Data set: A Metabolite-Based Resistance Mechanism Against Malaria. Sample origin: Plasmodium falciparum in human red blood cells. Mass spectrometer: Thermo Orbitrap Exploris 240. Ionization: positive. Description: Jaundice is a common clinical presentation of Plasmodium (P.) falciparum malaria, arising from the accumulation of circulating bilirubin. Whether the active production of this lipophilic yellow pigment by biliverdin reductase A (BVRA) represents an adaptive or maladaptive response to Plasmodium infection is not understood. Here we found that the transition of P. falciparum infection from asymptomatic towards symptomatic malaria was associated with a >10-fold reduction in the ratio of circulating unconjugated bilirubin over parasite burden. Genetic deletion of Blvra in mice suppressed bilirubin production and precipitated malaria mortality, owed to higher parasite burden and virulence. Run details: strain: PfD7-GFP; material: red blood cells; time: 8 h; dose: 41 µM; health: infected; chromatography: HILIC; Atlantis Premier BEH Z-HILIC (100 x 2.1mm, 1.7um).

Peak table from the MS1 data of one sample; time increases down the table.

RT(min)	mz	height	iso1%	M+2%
1.40	414.3571	2.0e5	-	-
1.40	432.2796	1.6e5	18	-
1.40	351.1545	1.4e5	-	-
1.40	372.3103	1.3e5	-	-
1.40	360.3619	1.1e5	-	-
1.40	242.1019	1.1e5	-	-
1.40	398.3258	9.8e4	-	-
1.40	214.2526	9.8e4	-	-
1.40	310.2026	8.5e4	-	-
1.40	528.2329	7.3e4	-	-
1.41	277.1043	3.2e5	-	-
1.41	328.2132	1.4e5	-	-
1.43	182.1900	1.2e5	-	-
1.44	217.1043	5.7e5	-	-
1.44	212.1489	4.7e5	-	-
1.44	284.1871	4.4e5	-	-
1.44	233.0782	4.2e5	-	-
1.44	438.3782	1.7e5	-	-
1.44	177.1118	1.7e5	-	-
1.44	89.0595	1.5e5	-	-
1.44	133.0857	1.4e5	-	-
1.44	408.3678	1.3e5	-	-
1.44	194.1171	1.2e5	-	-
1.44	283.1905	8.4e4	-	-
1.46	697.2111	1.4e5	-	-
1.46	496.4199	8.5e4	37	-
1.47	391.1495	1.8e5	-	-
1.49	80.0204	5.1e5	-	-
1.49	60.0442	4.0e5	-	-
1.49	651.1444	3.3e5	44	33
1.49	77.1325	3.2e5	-	-
1.49	452.3938	1.2e5	-	-
1.49	800.0618	7.0e4	-	-
1.50	76.0392	4.3e5	-	-
1.50	661.2335	3.0e5	39	-
1.50	90.0547	1.7e5	-	-
1.50	820.2948	1.4e5	-	-
1.50	779.1331	1.3e5	-	-
1.50	223.9433	9.2e4	-	-
1.50	699.0928	7.3e4	-	-
1.52	186.2213	4.1e5	-	-
1.52	669.1787	3.1e5	46	37
1.52	661.1737	2.1e5	45	-
1.52	617.2051	1.6e5	-	-
1.52	154.0452	1.3e5	-	-
1.52	68.2427	1.3e5	-	-
1.52	341.2430	1.2e5	-	-
1.52	655.2072	1.2e5	-	-
1.52	556.4412	1.0e5	-	-
1.52	803.2964	9.4e4	-	-
1.52	804.2987	7.9e4	-	-
1.54	168.1228	4.1e5	-	-
1.54	363.1181	3.0e5	-	-
1.54	214.1071	2.0e5	-	-
1.54	77.2441	1.9e5	-	-
1.54	697.1894	1.9e5	68	-
1.54	301.9571	1.6e5	-	-
1.54	815.2599	1.3e5	-	-
1.54	407.1442	1.3e5	-	-
1.54	286.2009	7.0e4	-	-
1.54	316.2113	6.8e4	-	-
1.55	633.2543	5.3e5	26	-
1.55	120.0476	5.0e5	-	-
1.55	482.3597	4.3e5	-	-
1.55	202.1799	4.1e5	-	-
1.55	173.0782	3.2e5	-	-
1.55	212.0914	3.1e5	-	-
1.55	480.3441	3.1e5	-	-
1.55	331.1284	3.1e5	-	-
1.55	452.3129	2.6e5	-	-
1.55	62.0183	2.3e5	-	-
1.55	139.1228	2.1e5	-	-
1.55	200.0915	1.9e5	-	-
1.55	166.0860	1.8e5	-	-
1.55	379.1494	1.5e5	-	-
1.55	189.0521	1.4e5	-	-
1.55	570.4565	9.4e4	-	-
1.55	706.1442	7.7e4	-	-
1.55	96.0476	6.9e4	-	-
1.57	616.2023	2.6e5	-	-
1.57	522.3543	2.2e5	-	-
1.57	487.3516	2.1e5	-	-
1.57	94.0319	1.5e5	-	-
1.57	720.2340	1.0e5	-	-
1.57	540.4462	7.3e4	-	-
1.58	178.1224	5.4e5	-	-
1.58	706.2187	2.0e5	-	-
1.58	674.1341	1.6e5	34	-
1.58	690.1085	1.5e5	-	-
1.58	660.2126	1.4e5	37	-
1.58	682.1677	9.1e4	-	-
1.60	616.1499	4.2e5	-	-
1.60	171.1489	2.9e5	-	-
1.60	675.2119	1.4e5	-	-
1.60	692.1060	7.1e4	-	-
1.61	184.9852	3.2e5	-	-
1.61	83.0601	2.5e5	-	-
1.61	146.1173	1.4e5	-	-
1.61	319.1218	7.5e4	-	-
1.63	195.1224	4.3e5	-	-
